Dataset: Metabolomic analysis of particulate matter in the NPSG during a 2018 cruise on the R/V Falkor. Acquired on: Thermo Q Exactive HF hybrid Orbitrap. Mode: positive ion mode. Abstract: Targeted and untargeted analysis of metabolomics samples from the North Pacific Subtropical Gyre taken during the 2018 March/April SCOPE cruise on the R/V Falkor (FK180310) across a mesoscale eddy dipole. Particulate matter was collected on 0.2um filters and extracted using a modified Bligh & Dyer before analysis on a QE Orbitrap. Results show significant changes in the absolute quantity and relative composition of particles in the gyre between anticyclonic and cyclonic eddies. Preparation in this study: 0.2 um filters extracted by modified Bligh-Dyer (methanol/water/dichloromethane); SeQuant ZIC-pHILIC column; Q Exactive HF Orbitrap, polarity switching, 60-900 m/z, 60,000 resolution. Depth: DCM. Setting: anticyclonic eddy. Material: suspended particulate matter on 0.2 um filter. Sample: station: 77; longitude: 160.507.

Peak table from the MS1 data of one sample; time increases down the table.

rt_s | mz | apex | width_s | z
1258 | 810.771 | 1.3e5 | 26 | -
1258 | 781.804 | 1.3e5 | 18 | -
1258 | 214.940 | 1.3e5 | 10 | -
1258 | 123.100 | 1.0e5 | 9 | -
1259 | 622.797 | 1.9e5 | 37 | -
1259 | 677.313 | 1.5e5 | 28 | -
1259 | 822.746 | 1.4e5 | 5 | -
1259 | 128.991 | 1.0e5 | 10 | -
1260 | 444.855 | 1.7e5 | 4 | -
1260 | 881.790 | 1.3e5 | 6 | -
1260 | 233.991 | 1.2e5 | 11 | -
1260 | 551.340 | 1.1e5 | 20 | -
1261 | 600.815 | 1.7e5 | 26 | -
1261 | 85.077 | 1.2e5 | 14 | -
1261 | 227.290 | 2.1e5 | 60 | -
1261 | 536.842 | 1.7e5 | 19 | -
1261 | 529.358 | 1.7e5 | 7 | -
1261 | 726.789 | 1.6e5 | 19 | -
1261 | 767.310 | 1.5e5 | 7 | -
1261 | 514.834 | 1.4e5 | 28 | -
1261 | 80.954 | 1.4e5 | 20 | -
1262 | 598.843 | 2.3e5 | 57 | -
1262 | 872.772 | 2.3e5 | 37 | -
1262 | 653.796 | 1.6e5 | 24 | -
1262 | 838.768 | 1.6e5 | 26 | -
1262 | 765.742 | 1.5e5 | 33 | -
1262 | 254.932 | 1.4e5 | 11 | -
1262 | 132.102 | 1.2e5 | 11 | -
1263 | 684.798 | 2.2e5 | 50 | -
1263 | 660.780 | 1.9e5 | 9 | -
1264 | 94.930 | 1.5e5 | 30 | -
1265 | 803.287 | 1.5e5 | 8 | -
1265 | 194.118 | 1.5e5 | 19 | -
1265 | 203.956 | 1.1e5 | 7 | -
1266 | 475.874 | 1.7e5 | 25 | -
1266 | 253.932 | 1.7e5 | 48 | -
1266 | 622.859 | 1.5e5 | 20 | -
1267 | 547.833 | 2.0e5 | 33 | -
1267 | 832.814 | 1.3e5 | 5 | -
1267 | 737.779 | 1.0e5 | 8 | -
1268 | 790.824 | 2.1e5 | 9 | -
1268 | 613.780 | 1.6e5 | 6 | -
1268 | 61.975 | 1.1e5 | 10 | -
1268 | 602.788 | 9.9e4 | 5 | -
1269 | 616.815 | 2.0e5 | 14 | -
1269 | 768.780 | 1.7e5 | 32 | -
1270 | 624.330 | 2.2e5 | 34 | -
1270 | 506.874 | 2.2e5 | 18 | -
1270 | 736.749 | 2.1e5 | 49 | -
1270 | 721.778 | 1.9e5 | 27 | -
1270 | 664.789 | 1.8e5 | 30 | -
1270 | 740.817 | 1.8e5 | 25 | -
1270 | 865.787 | 1.6e5 | 17 | -
1270 | 73.065 | 1.2e5 | 9 | -
1271 | 94.546 | 2.2e5 | 54 | -
1271 | 237.110 | 1.8e5 | 19 | -
1271 | 529.357 | 1.5e5 | 17 | -
1271 | 839.800 | 1.5e5 | 14 | -
1271 | 827.741 | 1.1e5 | 8 | -
1271 | 80.954 | 1.0e5 | 4 | -
1272 | 591.858 | 2.3e5 | 26 | -
1272 | 254.932 | 1.5e5 | 11 | -
1273 | 633.783 | 1.9e5 | 7 | -
1273 | 700.798 | 1.6e5 | 6 | -
1273 | 520.339 | 1.1e5 | 8 | -
1274 | 797.807 | 2.2e5 | 49 | -
1274 | 549.806 | 1.9e5 | 10 | -
1274 | 780.838 | 1.6e5 | 61 | -
1274 | 779.770 | 1.2e5 | 9 | -
1275 | 688.304 | 2.1e5 | 15 | -
1275 | 509.348 | 2.0e5 | 4 | -
1275 | 765.743 | 1.8e5 | 18 | -
1275 | 814.778 | 1.3e5 | 5 | -
1275 | 111.092 | 8.8e4 | 9 | -
1276 | 841.771 | 2.1e5 | 42 | -
1276 | 542.320 | 1.9e5 | 12 | -
1276 | 498.358 | 1.6e5 | 7 | -
1276 | 646.312 | 1.2e5 | 19 | -
1276 | 128.877 | 2.3e5 | 6 | -
1276 | 129.031 | 1.9e5 | 7 | -
1276 | 678.815 | 1.7e5 | 42 | -
1276 | 845.777 | 1.4e5 | 10 | -
1276 | 273.738 | 1.1e5 | 4 | -
1278 | 725.319 | 1.3e5 | 7 | -
1278 | 209.942 | 1.3e5 | 26 | -
1278 | 196.941 | 1.1e5 | 5 | -
1279 | 560.358 | 2.3e5 | 38 | -
1279 | 631.816 | 2.3e5 | 11 | -
1279 | 622.859 | 2.2e5 | 13 | -
1279 | 845.277 | 2.0e5 | 15 | -
1279 | 857.739 | 1.9e5 | 22 | -
1279 | 856.266 | 1.8e5 | 4 | -
1280 | 666.822 | 2.2e5 | 33 | -
1280 | 186.957 | 2.1e5 | 26 | -
1281 | 315.906 | 2.3e5 | 33 | -
1281 | 792.794 | 1.7e5 | 22 | -
1281 | 629.843 | 1.7e5 | 14 | -
1281 | 94.546 | 1.6e5 | 4 | -
1283 | 129.061 | 2.3e5 | 27 | -
1283 | 834.787 | 2.0e5 | 10 | -
1283 | 532.834 | 2.0e5 | 35 | -
1283 | 839.798 | 1.9e5 | 7 | -
1283 | 547.833 | 1.6e5 | 6 | -
1283 | 359.896 | 1.1e5 | 12 | -
1283 | 233.991 | 9.8e4 | 14 | -
1284 | 542.321 | 2.2e5 | 4 | -
1284 | 102.034 | 2.1e5 | 76 | -
1284 | 604.321 | 1.9e5 | 19 | -
1284 | 129.031 | 1.8e5 | 8 | -
1284 | 822.747 | 1.6e5 | 19 | -
1284 | 237.110 | 1.5e5 | 11 | -
1284 | 664.788 | 1.4e5 | 6 | -
1284 | 810.771 | 1.3e5 | 20 | -
1284 | 726.790 | 1.2e5 | 7 | -
1285 | 757.789 | 2.3e5 | 12 | -
1285 | 795.738 | 2.2e5 | 9 | -
1285 | 551.339 | 1.9e5 | 9 | -
1285 | 772.285 | 1.7e5 | 11 | -
1285 | 210.943 | 1.2e5 | 6 | -
1286 | 874.305 | 2.2e5 | 25 | -
1286 | 714.769 | 2.2e5 | 5 | -
1286 | 536.842 | 1.3e5 | 12 | -
1287 | 578.834 | 1.8e5 | 14 | -
1287 | 443.905 | 1.7e5 | 39 | -
1287 | 876.277 | 1.7e5 | 11 | -
1287 | 562.330 | 1.5e5 | 7 | -
1287 | 401.899 | 1.5e5 | 5 | -
1287 | 747.796 | 1.5e5 | 6 | -
1288 | 475.874 | 1.8e5 | 15 | -
1288 | 825.268 | 1.6e5 | 9 | -
1289 | 845.276 | 2.3e5 | 4 | -
1289 | 865.786 | 2.1e5 | 11 | -
1289 | 537.875 | 1.9e5 | 22 | -
1290 | 128.845 | 2.3e5 | 42 | -
1290 | 783.779 | 2.3e5 | 42 | -
1290 | 463.873 | 1.7e5 | 4 | -
1290 | 549.366 | 1.7e5 | 11 | -
1292 | 111.080 | 1.1e5 | 7 | -
